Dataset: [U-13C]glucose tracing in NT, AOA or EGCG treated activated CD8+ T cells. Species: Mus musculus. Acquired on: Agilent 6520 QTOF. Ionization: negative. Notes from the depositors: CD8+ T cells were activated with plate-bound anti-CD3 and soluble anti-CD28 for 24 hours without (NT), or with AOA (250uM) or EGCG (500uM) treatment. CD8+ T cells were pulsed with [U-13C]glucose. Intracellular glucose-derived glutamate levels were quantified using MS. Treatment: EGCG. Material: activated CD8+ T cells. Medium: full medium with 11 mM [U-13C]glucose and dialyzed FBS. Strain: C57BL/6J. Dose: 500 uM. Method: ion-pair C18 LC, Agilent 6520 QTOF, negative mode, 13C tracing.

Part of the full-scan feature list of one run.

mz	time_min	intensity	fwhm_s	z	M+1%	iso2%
417.007	2.85	1.4e3	21	-	-	-
371.005	2.85	1.4e3	9	-	-	-
280.996	2.86	2.0e3	6	-	-	-
250.999	2.86	1.6e3	5	-	-	-
224.999	2.86	1.5e3	18	-	-	-
409.000	2.86	1.5e3	5	-	-	-
483.009	2.86	1.2e3	4	-	-	-
259.001	2.86	3.1e3	44	-	-	-
294.998	2.86	1.6e3	2	-	-	-
333.006	2.86	1.6e3	5	-	-	-
393.004	2.86	1.5e3	2	-	-	-
253.001	2.86	1.4e3	2	-	-	-
365.009	2.86	1.2e3	8	-	-	-
212.999	2.86	1.2e3	5	-	-	-
164.012	2.86	1.1e3	17	-	-	-
269.000	2.86	2.0e3	3	-	-	-
301.003	2.86	1.8e3	22	-	-	-
403.004	2.86	1.2e3	2	-	-	-
328.998	2.87	1.5e3	3	-	-	-
451.014	2.87	1.1e3	7	-	-	-
389.002	2.87	1.6e3	8	-	-	-
238.996	2.87	1.6e3	15	-	-	-
441.005	2.87	1.3e3	13	-	-	-
252.996	2.87	1.2e3	6	-	-	-
146.017	2.88	1.7e3	22	-	-	-
419.011	2.88	1.4e3	13	-	-	-
469.011	2.88	1.2e3	3	-	-	-
159.007	2.88	1.6e3	12	-	-	-
180.992	2.88	1.8e3	9	-	-	-
377.001	2.89	1.5e3	10	-	-	-
453.008	2.89	1.4e3	17	-	-	-
410.999	2.89	1.4e3	3	-	-	-
162.993	2.90	1.8e3	9	-	-	-
274.996	2.90	1.7e3	11	-	-	-
505.008	2.90	1.2e3	50	-	-	-
337.008	2.90	1.7e3	17	-	-	-
393.002	2.90	1.5e3	2	-	-	-
303.002	2.90	1.4e3	3	-	-	-
207.001	2.90	1.4e3	9	-	-	-
363.009	2.90	1.3e3	5	-	-	-
310.999	2.90	1.2e3	12	-	-	-
387.009	2.90	1.4e3	3	-	-	-
271.007	2.90	1.3e3	9	-	-	-
315.008	2.90	1.3e3	13	-	-	-
220.998	2.90	1.2e3	5	-	-	-
101.023	2.91	4.1e3	58	-	-	-
325.001	2.91	1.7e3	6	-	-	-
419.006	2.91	1.5e3	3	-	-	-
313.003	2.91	1.3e3	6	-	-	-
449.006	2.91	1.2e3	7	-	-	-
347.002	2.91	1.3e3	8	-	-	-
149.029	2.92	2.9e3	24	-	-	-
439.004	2.92	1.3e3	3	-	-	-
260.995	2.92	1.2e3	3	-	-	-
234.996	2.92	1.5e3	20	-	-	-
264.010	2.92	1.5e3	31	-	-	-
249.974	2.92	1.2e3	2	-	-	-
367.004	2.92	1.5e3	8	-	-	-
192.997	2.92	1.2e3	5	-	-	-
278.992	2.93	1.6e3	4	-	-	-
353.020	2.93	1.3e3	1	-	-	-
415.011	2.93	1.2e3	10	-	-	-
279.059	2.93	3.8e3	14	-	-	-
321.007	2.93	1.5e3	3	-	-	-
285.000	2.93	1.5e3	4	-	-	-
433.011	2.93	1.1e3	8	-	-	-
218.991	2.94	2.3e3	11	-	-	-
213.003	2.94	1.6e3	11	-	-	-
223.009	2.94	1.5e3	11	-	-	-
207.002	2.94	1.4e3	8	-	-	-
455.007	2.94	1.7e3	7	-	-	-
481.007	2.94	1.2e3	7	-	-	-
276.996	2.95	2.6e3	46	-	-	-
280.996	2.95	1.8e3	4	-	-	-
369.005	2.95	1.6e3	10	-	-	-
289.007	2.95	1.6e3	7	-	-	-
257.076	2.95	2.0e3	30	-	-	-
295.006	2.95	1.6e3	6	-	-	-
345.001	2.95	1.5e3	6	-	-	-
439.009	2.95	1.3e3	30	-	-	-
425.007	2.95	1.3e3	12	-	-	-
256.999	2.96	1.4e3	3	-	-	-
242.995	2.96	1.3e3	9	-	-	-
292.999	2.96	1.1e3	2	-	-	-
162.995	2.96	1.8e3	1	-	-	-
247.000	2.96	1.7e3	6	-	-	-
150.999	2.96	1.3e3	7	-	-	-
220.996	2.96	1.3e3	4	-	-	-
365.010	2.96	1.1e3	2	-	-	-
343.001	2.97	2.4e3	40	-	-	-
369.008	2.97	1.4e3	1	-	-	-
337.006	2.97	1.8e3	4	-	-	-
255.007	2.97	1.3e3	4	-	-	-
351.002	2.98	1.9e3	8	-	-	-
311.002	2.98	1.4e3	4	-	-	-
313.006	2.98	1.3e3	3	-	-	-
180.988	2.98	1.9e3	3	-	-	-
287.004	2.98	1.7e3	4	-	-	-
439.004	2.98	1.5e3	2	-	-	-
419.011	2.98	1.5e3	4	-	-	-
369.002	2.99	1.8e3	2	-	-	-
231.000	2.99	1.4e3	3	-	-	-
278.991	2.99	1.6e3	11	-	-	-
315.004	2.99	1.2e3	1	-	-	-
319.003	3.00	1.8e3	1	-	-	-
469.011	3.00	1.4e3	12	-	-	-
451.016	3.00	1.3e3	2	-	-	-
427.007	3.00	1.4e3	7	-	-	-
286.999	3.01	1.8e3	1	-	-	-
284.998	3.01	1.5e3	2	-	-	-
331.002	3.01	1.6e3	3	-	-	-
267.002	3.01	1.3e3	15	-	-	-
360.998	3.01	2.2e3	29	-	-	-
162.993	3.01	2.1e3	6	-	-	-
351.005	3.01	1.9e3	5	-	-	-
310.999	3.01	1.4e3	3	-	-	-
328.997	3.02	1.5e3	3	-	-	-
397.004	3.02	1.4e3	16	-	-	-
220.997	3.02	1.2e3	1	-	-	-
268.996	3.02	2.3e3	11	-	-	-
224.999	3.02	1.5e3	5	-	-	-
473.005	3.02	1.5e3	11	-	-	-
168.998	3.02	1.3e3	3	-	-	-
159.008	3.02	1.2e3	9	-	-	-
365.010	3.02	1.2e3	3	-	-	-
228.997	3.03	1.5e3	21	-	-	-
347.006	3.03	1.2e3	3	-	-	-
255.013	3.03	1.2e3	4	-	-	-
281.000	3.03	2.0e3	11	-	-	-
295.002	3.03	1.6e3	3	-	-	-
429.003	3.03	1.1e3	6	-	-	-
453.006	3.03	1.4e3	14	-	-	-
353.009	3.03	1.4e3	3	-	-	-
103.030	3.03	1.3e3	8	-	-	-
267.003	3.04	1.5e3	5	-	-	-
447.010	3.04	1.2e3	19	-	-	-
483.013	3.04	1.1e3	9	-	-	-
387.010	3.04	1.7e3	10	-	-	-
329.002	3.04	1.5e3	5	-	-	-
330.996	3.05	1.7e3	2	-	-	-
349.003	3.05	1.7e3	20	-	-	-
403.008	3.05	1.5e3	12	-	-	-
218.995	3.05	1.8e3	5	-	-	-
234.994	3.05	1.6e3	3	-	-	-
399.007	3.05	1.4e3	13	-	-	-
377.003	3.05	1.4e3	3	-	-	-
441.003	3.05	1.3e3	6	-	-	-
415.010	3.05	1.5e3	11	-	-	-
287.003	3.05	1.5e3	3	-	-	-
345.000	3.06	1.8e3	4	-	-	-
378.998	3.06	1.7e3	22	-	-	-
285.002	3.06	1.6e3	9	-	-	-
423.003	3.07	1.8e3	19	-	-	-
445.009	3.07	1.4e3	15	-	-	-
505.005	3.07	1.1e3	9	-	-	-
389.003	3.07	1.7e3	11	-	-	-
274.998	3.07	1.5e3	5	-	-	-
236.999	3.07	1.4e3	7	-	-	-
467.006	3.07	1.3e3	12	-	-	-
391.001	3.08	2.1e3	34	-	-	-
423.007	3.08	1.8e3	1	-	-	-
295.007	3.08	1.7e3	2	-	-	-
457.008	3.08	1.4e3	3	-	-	-
365.010	3.08	1.3e3	2	-	-	-
397.007	3.08	1.3e3	3	-	-	-
481.004	3.08	1.1e3	1	-	-	-
411.005	3.08	1.3e3	12	-	-	-
451.009	3.09	1.4e3	20	-	-	-
162.995	3.09	2.1e3	5	-	-	-
331.003	3.09	1.7e3	3	-	-	-
429.008	3.09	1.2e3	7	-	-	-
337.007	3.09	2.0e3	10	-	-	-
487.010	3.09	1.3e3	17	-	-	-
463.011	3.09	1.3e3	15	-	-	-
311.003	3.10	1.4e3	7	-	-	-
271.007	3.10	1.3e3	11	-	-	-
465.009	3.10	1.3e3	4	-	-	-
437.010	3.10	2.0e3	28	-	-	-
330.996	3.10	1.8e3	2	-	-	-
389.006	3.10	1.7e3	10	-	-	-
369.004	3.10	1.7e3	5	-	-	-
326.998	3.11	2.0e3	9	-	-	-
264.996	3.11	2.0e3	4	-	-	-
383.008	3.11	1.5e3	18	-	-	-
409.003	3.11	1.4e3	15	-	-	-
228.997	3.11	1.4e3	5	-	-	-
449.008	3.11	1.4e3	9	-	-	-
441.008	3.11	1.3e3	3	-	-	-
319.001	3.11	2.3e3	21	-	-	-
344.999	3.11	1.9e3	5	-	-	-
437.013	3.11	1.6e3	2	-	-	-
230.997	3.11	1.6e3	8	-	-	-
150.999	3.11	1.4e3	7	-	-	-
262.998	3.12	2.0e3	8	-	-	-
328.997	3.12	1.5e3	5	-	-	-
269.000	3.12	2.0e3	8	-	-	-
305.007	3.12	1.8e3	8	-	-	-
397.004	3.12	1.4e3	3	-	-	-
180.990	3.12	1.8e3	10	-	-	-
376.999	3.12	1.6e3	5	-	-	-
253.003	3.12	1.4e3	5	-	-	-
207.000	3.12	1.4e3	5	-	-	-
385.009	3.13	1.4e3	3	-	-	-
483.011	3.13	1.3e3	5	-	-	-
319.003	3.13	2.4e3	4	-	-	-
303.004	3.13	1.6e3	15	-	-	-
353.003	3.13	1.5e3	2	-	-	-
283.005	3.13	1.5e3	6	-	-	-
134.052	3.13	1.1e3	8	-	-	-
299.004	3.14	1.7e3	16	-	-	-
403.012	3.14	1.5e3	4	-	-	-
427.008	3.14	1.2e3	9	-	-	-
207.003	3.14	1.7e3	5	-	-	-
260.997	3.14	1.3e3	7	-	-	-
267.111	3.15	2.2e3	12	-	-	-
347.008	3.15	1.1e3	3	-	-	-
264.999	3.15	2.0e3	5	-	-	-
421.009	3.15	1.8e3	18	-	-	-
471.008	3.15	1.4e3	22	-	-	-
168.995	3.15	1.2e3	2	-	-	-
194.103	3.16	3.2e3	7	-	-	-
213.004	3.16	1.8e3	5	-	-	-
285.000	3.16	1.5e3	3	-	-	-
501.012	3.16	1.3e3	15	-	-	-
485.009	3.16	1.2e3	16	-	-	-
360.177	3.16	2.8e3	10	1	23	-
317.002	3.16	1.7e3	2	-	-	-
395.004	3.16	1.6e3	19	-	-	-
277.139	3.16	1.5e3	8	-	-	-
433.013	3.16	1.5e3	3	-	-	-
330.077	3.16	2.3e3	12	-	-	-
345.127	3.16	2.3e3	10	-	-	-
481.007	3.16	1.2e3	5	-	-	-
457.003	3.17	1.2e3	3	-	-	-
429.009	3.17	1.2e3	6	-	-	-
499.010	3.17	1.2e3	3	-	-	-
229.000	3.17	1.5e3	6	-	-	-
283.009	3.17	1.4e3	3	-	-	-
294.131	3.17	1.4e3	11	-	-	-
493.011	3.18	1.2e3	5	-	-	-
301.005	3.18	2.4e3	16	-	-	-
295.002	3.18	1.9e3	4	-	-	-
395.002	3.18	1.5e3	3	-	-	-
278.992	3.18	1.5e3	2	-	-	-
487.013	3.18	1.4e3	2	-	-	-
411.009	3.18	1.2e3	2	-	-	-
246.997	3.18	1.8e3	4	-	-	-
315.005	3.18	1.7e3	9	-	-	-
196.021	3.18	1.2e3	48	-	-	-
505.007	3.18	1.2e3	2	-	-	-
367.008	3.19	1.8e3	9	-	-	-
381.003	3.19	1.8e3	16	-	-	-
213.002	3.19	1.9e3	3	-	-	-
151.000	3.19	1.5e3	9	-	-	-
285.004	3.19	1.5e3	2	-	-	-
417.009	3.20	1.7e3	13	-	-	-
389.001	3.20	1.5e3	3	-	-	-
220.995	3.20	1.4e3	2	-	-	-
487.008	3.20	1.3e3	1	-	-	-
223.011	3.20	1.8e3	12	-	-	-
236.997	3.20	1.7e3	2	-	-	-
399.010	3.20	1.6e3	7	-	-	-
131.030	3.20	1.2e3	2	-	-	-
483.015	3.20	1.2e3	5	-	-	-
326.996	3.20	2.3e3	3	-	-	-
305.012	3.20	2.1e3	7	-	-	-
441.004	3.20	1.3e3	5	-	-	-
459.009	3.20	1.2e3	7	-	-	-
515.016	3.21	1.1e3	15	-	-	-
210.995	3.21	1.2e3	2	-	-	-
331.003	3.22	2.0e3	9	-	-	-
425.006	3.22	1.6e3	16	-	-	-
467.009	3.22	1.5e3	8	-	-	-
170.993	3.22	1.4e3	5	-	-	-
449.011	3.22	1.6e3	7	-	-	-
233.010	3.22	1.2e3	4	-	-	-
237.000	3.22	1.7e3	2	-	-	-
469.014	3.22	1.5e3	11	-	-	-
151.005	3.22	1.3e3	3	-	-	-
437.012	3.23	2.0e3	7	-	-	-
401.010	3.23	1.8e3	11	-	-	-
315.010	3.23	1.6e3	3	-	-	-
186.997	3.23	1.5e3	2	-	-	-
441.010	3.23	1.4e3	2	-	-	-
481.007	3.23	1.2e3	2	-	-	-
230.994	3.24	2.0e3	2	-	-	-
146.018	3.24	1.3e3	2	-	-	-
311.000	3.24	1.3e3	3	-	-	-
461.011	3.24	1.2e3	5	-	-	-
399.011	3.24	1.8e3	2	-	-	-
329.000	3.24	1.7e3	2	-	-	-
293.004	3.24	1.5e3	4	-	-	-
365.012	3.24	1.5e3	9	-	-	-
429.015	3.24	1.2e3	1	-	-	-
343.004	3.25	2.1e3	4	-	-	-
234.998	3.25	1.9e3	15	-	-	-
199.804	3.25	1.2e3	21	-	-	-
491.014	3.25	1.2e3	3	-	-	-
357.001	3.25	2.4e3	30	-	-	-
159.007	3.25	1.6e3	8	-	-	-
236.997	3.25	1.5e3	2	-	-	-
261.003	3.25	1.5e3	4	-	-	-
202.999	3.25	1.1e3	3	-	-	-
279.062	3.25	3.5e3	5	-	-	-
367.011	3.25	1.8e3	2	-	-	-
475.009	3.25	1.5e3	28	-	-	-
485.009	3.25	1.3e3	8	-	-	-
505.015	3.25	1.3e3	4	-	-	-
326.995	3.26	2.4e3	4	-	-	-
195.810	3.26	1.9e3	22	-	-	-
413.006	3.26	1.7e3	18	-	-	-
253.003	3.26	1.6e3	3	-	-	-
228.996	3.26	1.6e3	3	-	-	-
437.009	3.26	2.1e3	3	-	-	-
255.011	3.26	1.9e3	12	-	-	-
441.005	3.26	1.6e3	3	-	-	-
471.012	3.26	1.3e3	2	-	-	-
303.005	3.27	2.0e3	2	-	-	-
377.005	3.27	2.0e3	14	-	-	-
363.006	3.27	1.8e3	26	-	-	-
385.005	3.27	1.6e3	9	-	-	-
449.013	3.27	1.5e3	6	1	29	-
133.008	3.27	1.1e3	1	-	-	-
114.993	3.27	2.1e3	24	-	-	-
369.006	3.27	2.0e3	12	1	22	-
292.999	3.27	1.4e3	1	-	-	-
205.012	3.27	1.3e3	3	-	-	-
533.014	3.27	1.2e3	5	-	-	-
299.008	3.27	2.1e3	3	-	-	-
465.018	3.27	1.3e3	2	-	-	-
459.015	3.27	1.2e3	1	-	-	-
403.007	3.28	1.8e3	14	-	-	-
429.015	3.28	1.5e3	1	-	-	-
365.017	3.28	1.4e3	2	-	-	-
321.007	3.28	2.3e3	27	-	-	-
343.001	3.28	2.0e3	3	1	17	-
417.011	3.28	1.9e3	4	-	-	-
189.009	3.28	1.2e3	2	-	-	-
467.012	3.28	1.2e3	3	-	-	-
287.004	3.29	2.5e3	10	-	-	-
399.007	3.29	1.8e3	4	1	29	-
191.012	3.29	1.7e3	2	-	-	-
175.005	3.29	1.5e3	4	-	-	-
142.993	3.29	1.4e3	13	-	-	-
530.998	3.29	1.3e3	4	-	-	-
330.998	3.29	2.1e3	4	-	-	-
185.995	3.29	1.2e3	1	-	-	-
180.992	3.29	2.7e3	28	-	-	-
159.007	3.29	1.9e3	4	-	-	-
236.996	3.29	1.8e3	2	-	-	-
203.048	3.29	1.1e3	3	-	-	-
431.007	3.30	2.0e3	23	-	-	-
403.012	3.30	1.7e3	2	-	-	-
283.006	3.31	1.9e3	9	1	15	-
395.004	3.31	2.0e3	5	-	-	-
242.996	3.31	1.8e3	17	-	-	-
114.996	3.31	1.7e3	2	-	-	-
409.005	3.31	1.7e3	13	-	-	-
127.002	3.31	1.7e3	38	-	-	-
347.011	3.31	1.6e3	3	-	-	-
533.019	3.31	1.4e3	10	-	-	-
291.006	3.31	4.0e3	44	-	-	-
327.000	3.31	2.6e3	7	-	-	-
395.007	3.31	1.7e3	7	-	-	-
505.009	3.31	1.4e3	2	-	-	-
457.013	3.31	1.3e3	1	1	25	-
262.999	3.32	2.1e3	9	-	-	-
443.007	3.32	1.5e3	8	-	-	-
397.007	3.32	1.6e3	4	-	-	-
473.009	3.32	1.5e3	16	-	-	-
441.009	3.32	1.5e3	3	-	-	-
256.999	3.33	2.4e3	23	-	-	-
375.003	3.33	2.2e3	57	-	-	-
255.007	3.33	1.4e3	2	-	-	-
215.001	3.33	1.2e3	1	-	-	-
337.009	3.33	2.4e3	8	-	-	-
343.006	3.33	2.1e3	10	-	-	-
379.003	3.33	2.0e3	11	1	30	-
427.014	3.33	1.7e3	4	-	-	-
309.000	3.33	3.9e3	36	-	-	-
295.004	3.33	2.4e3	9	-	-	-
213.004	3.33	2.3e3	12	-	-	-
275.000	3.33	2.2e3	2	-	-	-
385.010	3.33	2.0e3	5	-	-	-
283.010	3.33	1.7e3	2	-	-	-
457.008	3.33	1.6e3	12	-	-	-
311.005	3.33	1.6e3	11	-	-	-
580.991	3.33	1.2e3	7	-	-	-
207.004	3.34	2.3e3	24	-	-	-
383.011	3.34	2.3e3	26	-	-	-
451.016	3.34	1.9e3	5	-	-	-
407.006	3.34	1.8e3	52	-	-	-
210.999	3.34	1.5e3	9	-	-	-
271.006	3.34	1.5e3	6	-	-	-
475.008	3.34	1.4e3	2	1	26	-
269.000	3.34	2.9e3	39	-	-	-
537.010	3.34	1.2e3	2	-	-	-
491.016	3.34	1.1e3	4	-	-	-
251.002	3.35	2.1e3	27	-	-	-
451.011	3.35	1.7e3	5	-	-	-
